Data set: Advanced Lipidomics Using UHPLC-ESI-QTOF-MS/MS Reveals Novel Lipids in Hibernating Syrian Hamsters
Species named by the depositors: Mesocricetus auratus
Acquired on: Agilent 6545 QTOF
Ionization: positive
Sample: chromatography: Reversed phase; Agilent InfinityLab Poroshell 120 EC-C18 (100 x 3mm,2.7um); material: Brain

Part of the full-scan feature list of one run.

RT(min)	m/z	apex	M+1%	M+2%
1.20	331.190	4.8e2	-	-
1.20	491.334	4.6e2	-	-
1.20	160.133	4.2e2	-	-
1.20	458.350	4.1e2	-	-
1.23	496.303	1.5e3	-	-
1.23	518.285	9.4e2	-	-
1.23	534.280	7.4e2	-	-
1.23	425.301	7.2e2	-	-
1.23	516.270	6.8e2	-	-
1.23	576.327	4.2e2	-	-
1.23	351.255	4.0e2	-	-
1.25	343.296	1.1e3	-	-
1.25	354.282	6.8e2	-	-
1.25	126.110	5.7e2	-	-
1.25	505.364	5.6e2	-	-
1.25	144.927	5.6e2	-	-
1.25	238.093	3.9e2	-	-
1.27	156.076	1.2e3	-	-
1.27	327.253	7.4e2	-	-
1.27	305.302	6.5e2	-	-
1.27	342.299	5.5e2	-	-
1.27	461.322	5.1e2	-	-
1.27	337.212	4.8e2	-	-
1.27	404.318	4.4e2	-	-
1.27	558.421	3.9e2	-	-
1.30	254.138	5.4e2	-	-
1.30	109.101	4.7e2	-	-
1.30	300.202	3.7e2	-	-
1.32	110.071	1.3e3	-	-
1.32	169.122	6.3e2	-	-
1.32	276.144	5.1e2	-	-
1.33	120.091	8.8e2	-	-
1.33	444.377	5.0e2	-	-
1.33	417.344	4.7e2	-	-
1.33	339.257	3.8e2	-	-
1.33	413.252	9.2e2	-	-
1.33	198.185	5.4e2	-	-
1.33	428.383	5.3e2	-	-
1.33	471.344	4.6e2	-	-
1.33	142.948	4.5e2	-	-
1.33	465.361	4.2e2	-	-
1.34	400.352	1.4e3	-	-
1.34	416.346	7.5e2	-	-
1.37	401.350	8.7e2	-	-
1.37	388.320	4.6e2	-	-
1.37	281.246	1.2e3	-	-
1.37	298.273	8.0e2	-	-
1.37	343.222	5.9e2	-	-
1.37	155.107	4.5e2	-	-
1.37	100.076	4.4e2	-	-
1.37	473.372	4.2e2	-	-
1.37	258.181	4.0e2	-	-
1.37	359.217	3.9e2	-	-
1.37	137.046	3.8e2	-	-
1.38	321.239	1.2e3	-	-
1.38	377.279	7.4e2	-	-
1.38	341.206	5.9e2	-	-
1.39	252.123	4.4e2	-	-
1.40	403.317	1.6e3	-	-
1.40	341.263	1.1e3	-	-
1.40	489.367	1.1e3	-	-
1.40	566.380	3.7e2	-	-
1.43	351.251	1.8e3	20	-
1.43	367.246	1.3e3	-	-
1.43	261.221	1.2e3	-	-
1.43	383.219	7.8e2	-	-
1.43	243.212	6.6e2	-	-
1.43	165.055	6.1e2	-	-
1.45	387.320	1.2e3	-	-
1.45	540.329	1.0e3	-	-
1.45	293.248	7.8e2	-	-
1.45	349.235	6.3e2	-	-
1.45	367.224	6.3e2	-	-
1.45	233.226	5.5e2	-	-
1.45	309.242	5.4e2	-	-
1.45	428.317	5.0e2	-	-
1.45	414.319	3.9e2	-	-
1.47	439.268	1.1e3	-	-
1.47	506.324	8.4e2	34	-
1.47	564.361	4.2e2	-	-
1.47	539.354	3.7e2	-	-
1.48	138.128	6.8e2	-	-
1.48	253.216	5.3e2	-	-
1.48	286.233	4.4e2	-	-
1.49	546.316	4.2e2	-	-
1.49	650.366	4.0e2	-	-
1.49	226.134	4.0e2	-	-
1.51	427.315	1.3e3	-	-
1.51	324.289	5.9e2	-	-
1.51	670.391	4.8e2	-	-
1.51	400.352	1.4e3	-	-
1.51	522.319	1.2e3	39	-
1.51	652.382	5.1e2	-	-
1.52	381.312	8.5e2	-	-
1.52	459.344	6.7e2	-	-
1.54	449.325	4.2e2	-	-
1.55	433.330	9.2e2	-	-
1.55	221.117	6.7e2	-	-
1.55	403.361	4.1e2	-	-
1.57	676.381	8.7e2	-	-
1.57	380.337	5.0e2	-	-
1.58	690.396	1.3e3	-	-
1.58	455.349	6.5e2	-	-
1.58	233.226	4.1e2	-	-
1.58	164.930	9.8e2	-	-
1.58	424.360	8.2e2	-	-
1.58	413.291	7.0e2	-	-
1.58	525.282	6.7e2	-	-
1.58	583.336	5.8e2	-	-
1.60	405.285	6.2e2	-	-
1.60	314.268	3.9e2	-	-
1.60	124.113	3.8e2	-	-
1.62	323.258	1.1e3	-	-
1.62	337.273	6.1e2	-	-
1.62	411.271	6.0e2	-	-
1.62	463.338	4.9e2	-	-
1.62	650.366	1.5e3	-	-
1.62	664.382	9.3e2	-	-
1.62	708.411	6.8e2	-	-
1.62	406.315	5.4e2	-	-
1.62	149.044	5.0e2	-	-
1.62	678.398	4.4e2	-	-
1.62	722.422	4.2e2	-	-
1.62	369.265	4.0e2	-	-
1.63	539.298	1.2e3	-	-
1.63	223.063	1.2e3	-	-
1.63	372.311	1.1e3	-	-
1.63	263.236	8.7e2	-	-
1.63	447.342	8.1e2	-	-
1.63	726.418	4.2e2	-	-
1.63	706.356	3.9e2	-	-
1.65	610.370	1.6e3	-	-
1.65	393.261	5.5e2	-	-
1.65	696.442	4.2e2	-	-
1.68	670.392	1.3e3	-	-
1.68	357.302	1.3e3	-	-
1.68	489.368	1.2e3	-	-
1.68	309.242	4.5e2	-	-
1.70	680.340	9.2e2	-	-
1.70	682.392	8.6e2	-	-
1.70	374.326	7.3e2	-	-
1.70	397.294	6.8e2	-	-
1.70	268.235	5.8e2	-	-
1.70	668.378	5.3e2	-	-
1.70	103.131	5.2e2	-	-
1.70	443.344	4.6e2	-	-
1.72	666.397	1.8e3	35	-
1.72	611.369	7.8e2	-	-
1.72	371.326	7.8e2	-	-
1.72	626.366	5.8e2	-	-
1.72	226.133	5.8e2	-	-
1.72	178.123	5.8e2	-	-
1.72	250.143	4.9e2	-	-
1.72	339.289	4.4e2	-	-
1.72	381.305	3.9e2	-	-
1.73	395.276	1.6e3	-	-
1.73	281.247	1.5e3	28	-
1.73	373.295	1.0e3	-	-
1.73	680.412	8.6e2	-	-
1.73	321.240	7.6e2	-	-
1.73	426.332	7.2e2	-	-
1.73	368.279	7.1e2	-	-
1.73	299.257	6.4e2	-	-
1.73	640.381	6.0e2	-	-
1.73	274.273	5.6e2	-	-
1.73	230.247	5.3e2	-	-
1.73	568.324	4.1e2	-	-
1.73	279.093	3.8e2	-	-
1.73	291.231	3.7e2	-	-
1.74	521.394	1.0e3	-	-
1.74	412.306	9.5e2	-	-
1.74	668.410	6.3e2	-	-
1.74	553.311	4.5e2	-	-
1.74	135.044	4.0e2	-	-
1.76	682.427	7.3e2	-	-
1.76	302.268	6.7e2	-	-
1.77	623.367	1.1e3	-	-
1.77	565.314	8.0e2	-	-
1.77	720.444	7.9e2	-	-
1.77	628.345	6.0e2	-	-
1.77	323.258	4.6e2	-	-
1.77	388.393	4.2e2	-	-
1.77	470.360	3.9e2	-	-
1.78	383.326	1.7e3	38	-
1.78	325.275	1.7e3	21	-
1.78	694.428	1.2e3	36	-
1.78	442.338	9.8e2	-	-
1.78	307.263	8.9e2	-	-
1.78	186.912	7.0e2	-	-
1.78	468.309	5.7e2	-	-
1.78	100.112	3.8e2	-	-
1.81	638.402	1.7e3	31	-
1.81	696.443	8.0e2	-	-
1.81	710.423	5.6e2	-	-
1.81	347.256	5.6e2	-	-
1.81	495.326	5.3e2	-	-
1.81	316.235	4.4e2	-	-
1.81	147.113	4.2e2	-	-
1.83	654.408	8.5e2	-	-
1.83	692.412	6.3e2	-	-
1.83	474.357	5.1e2	-	-
1.83	342.299	4.5e2	-	-
1.83	400.306	4.1e2	-	-
1.83	618.337	1.2e3	-	-
1.83	387.322	9.0e2	-	-
1.83	722.460	7.8e2	-	-
1.83	384.296	7.7e2	-	-
1.83	325.236	7.4e2	-	-
1.83	771.391	4.8e2	-	-
1.83	465.362	4.3e2	-	-
1.84	708.443	7.2e2	59	-
1.84	383.293	6.5e2	-	-
1.84	287.207	5.0e2	-	-
1.84	401.345	4.8e2	-	-
1.86	509.395	1.5e3	-	-
1.86	450.357	7.2e2	-	-
1.86	469.370	5.0e2	-	-
1.86	401.301	4.9e2	-	-
1.87	517.399	1.4e3	-	-
1.87	441.332	7.5e2	-	-
1.87	379.282	5.2e2	-	-
1.90	288.290	1.5e3	-	-
1.90	507.380	7.8e2	-	-
1.90	413.337	6.7e2	-	-
1.90	388.320	3.9e2	-	-
1.91	452.349	1.0e3	-	-
1.91	394.295	7.6e2	-	-
1.91	700.366	6.6e2	-	-
1.91	710.463	4.5e2	-	-
1.91	309.227	4.0e2	-	-
1.93	624.387	1.5e3	34	-
1.93	441.284	8.8e2	-	-
1.93	400.345	6.8e2	-	-
1.93	100.076	4.6e2	-	-
1.94	364.251	1.6e3	-	-
1.94	503.383	7.4e2	-	-
1.94	381.299	6.2e2	-	-
1.94	772.424	5.8e2	-	-
1.94	475.339	4.3e2	-	-
1.96	190.941	3.7e2	-	-
1.97	505.383	5.9e2	-	-
1.98	622.371	1.8e3	45	-
1.98	285.228	1.7e3	-	-
1.98	576.291	1.2e3	32	-
1.98	590.306	6.2e2	-	-
1.98	722.386	5.8e2	-	-
1.98	254.138	5.3e2	-	-
1.99	650.402	7.9e2	-	-
1.99	383.290	5.7e2	-	-
1.99	455.349	5.3e2	-	-
1.99	489.369	4.3e2	-	-
1.99	660.384	4.0e2	-	-
1.99	344.280	4.8e2	-	-
1.99	612.351	3.8e2	-	-
2.00	390.321	1.2e3	-	-
2.00	373.296	6.9e2	-	-
2.00	228.179	6.2e2	-	-
2.00	398.373	4.5e2	-	-
2.03	415.352	8.7e2	-	-
2.03	431.315	3.8e2	-	-
2.04	176.138	5.2e2	-	-
2.04	850.578	4.2e2	-	-
2.04	184.170	4.0e2	-	-
2.04	272.295	3.8e2	-	-
2.05	526.293	9.0e2	-	-
2.05	316.234	5.4e2	-	-
2.05	503.372	4.6e2	-	-
2.05	339.289	4.0e2	-	-
2.05	100.113	3.9e2	-	-
2.06	452.277	7.2e2	-	-
2.06	662.402	5.3e2	-	-
2.06	688.415	6.7e2	-	-
2.06	445.318	5.5e2	-	-
2.06	258.181	4.2e2	-	-
2.07	455.313	6.8e2	-	-
2.07	342.282	3.7e2	-	-
2.07	397.308	9.6e2	-	-
2.07	517.397	5.3e2	-	-
2.07	498.282	5.1e2	-	-
2.07	412.317	4.3e2	-	-
2.07	398.232	3.9e2	-	-
2.08	412.353	1.2e3	-	-
2.08	524.297	5.7e2	-	-
2.08	456.284	5.0e2	-	-
2.08	135.044	4.1e2	-	-
2.09	715.366	1.6e3	39	-
2.09	455.337	1.3e3	45	-
2.09	737.348	6.7e2	-	-
2.09	190.941	4.0e2	-	-
2.09	515.413	4.0e2	-	-
2.11	502.292	1.2e3	-	-
2.11	674.400	1.0e3	39	-
2.11	710.471	9.6e2	-	-
2.11	390.266	8.7e2	-	-
2.11	354.300	7.2e2	-	-
2.12	580.324	1.1e3	-	-
2.12	473.324	7.9e2	-	-
2.12	363.276	5.5e2	-	-
2.12	722.423	5.0e2	-	-
2.14	594.339	1.6e3	30	-
2.14	429.288	1.3e3	-	-
2.14	596.355	9.6e2	-	-
2.14	375.275	7.9e2	-	-
2.14	678.433	6.7e2	64	-
2.14	708.414	6.4e2	-	-
2.16	666.361	4.3e2	-	-
2.16	116.070	3.8e2	-	-
2.19	391.270	1.6e3	-	-
2.19	400.352	9.9e2	-	-
2.19	339.289	8.8e2	-	-
2.19	640.346	7.5e2	-	-
2.19	279.093	4.8e2	-	-
2.21	724.487	1.4e3	-	-
2.21	648.311	1.4e3	38	-
2.21	688.415	1.3e3	-	-
2.21	537.366	1.0e3	-	-
2.21	670.293	8.6e2	-	-
2.21	520.337	7.5e2	-	-
2.21	457.362	6.6e2	-	-
2.21	355.293	4.0e2	-	-
2.24	524.299	1.3e3	-	-
2.24	580.371	1.2e3	-	-
2.24	522.320	6.8e2	-	-
2.24	162.112	4.5e2	-	-
2.26	538.314	1.6e3	-	-
2.26	332.330	6.5e2	-	-
2.26	455.347	6.0e2	-	-
2.26	638.367	5.6e2	-	-
2.26	100.075	4.9e2	-	-
2.27	552.330	9.2e2	-	-
2.27	236.128	6.3e2	-	-
2.27	376.745	5.4e2	-	-
2.27	252.123	4.2e2	-	-
2.30	223.064	1.2e3	-	-
2.30	666.398	1.8e3	40	-
2.30	297.082	1.4e3	-	-
2.30	371.100	1.3e3	-	-
2.30	447.344	1.2e3	-	-
2.30	463.130	1.1e3	-	-
2.30	445.120	1.1e3	-	-
2.30	389.291	9.4e2	-	-
2.30	622.375	6.4e2	-	-
2.30	397.307	5.2e2	-	-
2.30	704.413	5.2e2	-	-
2.30	226.134	4.7e2	-	-
2.30	135.044	4.2e2	-	-
2.30	413.304	4.2e2	-	-
2.30	644.493	4.1e2	-	-
2.31	567.340	1.4e3	27	-
2.31	718.427	7.9e2	-	-
2.31	582.361	5.1e2	-	-
2.31	272.258	4.5e2	-	-
2.31	258.181	4.0e2	-	-
2.33	668.378	1.1e3	-	-
2.33	401.293	9.2e2	-	-
2.33	519.414	8.1e2	-	-
2.33	611.370	7.3e2	-	-
2.33	553.314	5.9e2	-	-
2.33	443.348	5.5e2	-	-
2.35	455.300	9.8e2	-	-
2.35	692.447	9.2e2	-	-
2.35	414.321	9.1e2	-	-
2.35	385.307	8.4e2	-	-
2.38	412.390	1.8e3	-	-
2.38	437.302	1.4e3	-	-
2.38	678.399	1.1e3	-	-
2.38	374.326	7.4e2	-	-
2.38	610.371	5.8e2	-	-
2.38	344.314	5.0e2	-	-
2.38	736.440	4.4e2	-	-
2.40	417.287	1.6e3	27	-
2.40	578.346	1.0e3	-	-
2.40	692.413	8.0e2	-	-
2.40	676.382	6.4e2	-	-
2.40	517.397	3.9e2	-	-
2.42	426.368	1.6e3	-	-
2.42	554.392	1.5e3	-	-
2.42	637.387	4.5e2	-	-
2.42	286.232	4.1e2	-	-
2.45	712.439	1.5e3	-	-
2.45	636.350	1.3e3	-	-
2.45	698.422	9.7e2	-	-
2.45	593.354	6.7e2	-	-
2.45	124.112	4.7e2	-	-
2.47	680.413	1.4e3	37	-
2.47	607.372	7.6e2	-	-
2.47	417.336	6.9e2	-	-
2.47	710.423	5.4e2	-	-
2.47	732.444	4.5e2	-	-
2.48	650.401	7.4e2	57	-
2.48	475.388	6.4e2	-	-
2.48	608.382	4.9e2	-	-
2.48	696.408	4.0e2	-	-
2.51	668.411	4.9e2	-	-
2.51	476.274	1.1e3	-	-
2.51	694.428	9.9e2	48	-
2.51	313.274	9.1e2	-	-
2.51	568.361	8.9e2	-	-
2.51	298.273	8.7e2	-	-
2.52	491.383	1.7e3	-	-
